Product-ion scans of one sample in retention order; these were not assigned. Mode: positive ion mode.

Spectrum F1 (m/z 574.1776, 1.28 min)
232.0616 = 100 | 366.1091 = 62 | 233.0646 = 59 | 365.1057 = 41 | 203.0528 = 19 | 144.9931 = 9 | 185.0422 = 9 | 204.0565 = 8

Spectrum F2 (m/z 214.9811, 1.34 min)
154.9779 = 100 | 172.9885 = 99 | 214.9813 = 13 | 139.9544 = 12 | 157.9650 = 8 | 136.9671 = 6 | 121.9439 = 4

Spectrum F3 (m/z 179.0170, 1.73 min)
161.0712 = 100 | 137.0465 = 87 | 173.9903 = 83 | 101.0037 = 70 | 119.0612 = 55 | 155.9793 = 47 | 120.0815 = 44 | 137.0824 = 44 | 151.0511 = 36 | 70.0661 = 35

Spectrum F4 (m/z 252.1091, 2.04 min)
127.0729 = 100 | 139.0728 = 36 | 236.1254 = 18 | 111.0445 = 6 | 194.0438 = 5 | 110.0606 = 5

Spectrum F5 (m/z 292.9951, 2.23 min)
172.9885 = 100 | 154.9779 = 81 | 214.9812 = 76 | 232.9918 = 66 | 157.9653 = 4 | 232.9164 = 4

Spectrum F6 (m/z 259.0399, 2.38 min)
79.0219 = 100 | 216.9379 = 14 | 181.0262 = 11 | 198.9274 = 7

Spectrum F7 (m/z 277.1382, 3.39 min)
139.0727 = 100 | 277.1381 = 64 | 127.0728 = 45 | 151.0727 = 26

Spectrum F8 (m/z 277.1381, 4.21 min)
139.0728 = 100 | 277.1381 = 52 | 127.0729 = 39 | 151.0728 = 22

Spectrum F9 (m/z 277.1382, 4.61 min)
139.0728 = 100 | 277.1382 = 39 | 127.0729 = 33 | 151.0728 = 20

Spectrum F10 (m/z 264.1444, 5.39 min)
86.0610 = 100 | 233.0809 = 70 | 134.0276 = 68 | 246.9800 = 29

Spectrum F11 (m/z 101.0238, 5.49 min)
73.0291 = 100 | 101.0238 = 22 | 91.0395 = 6

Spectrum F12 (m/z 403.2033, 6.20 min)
139.0727 = 100 | 127.0728 = 57 | 151.0726 = 11 | 277.1380 = 8

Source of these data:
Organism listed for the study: Streptomyces
Mass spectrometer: Q Exactive
Extract: methanol
Project: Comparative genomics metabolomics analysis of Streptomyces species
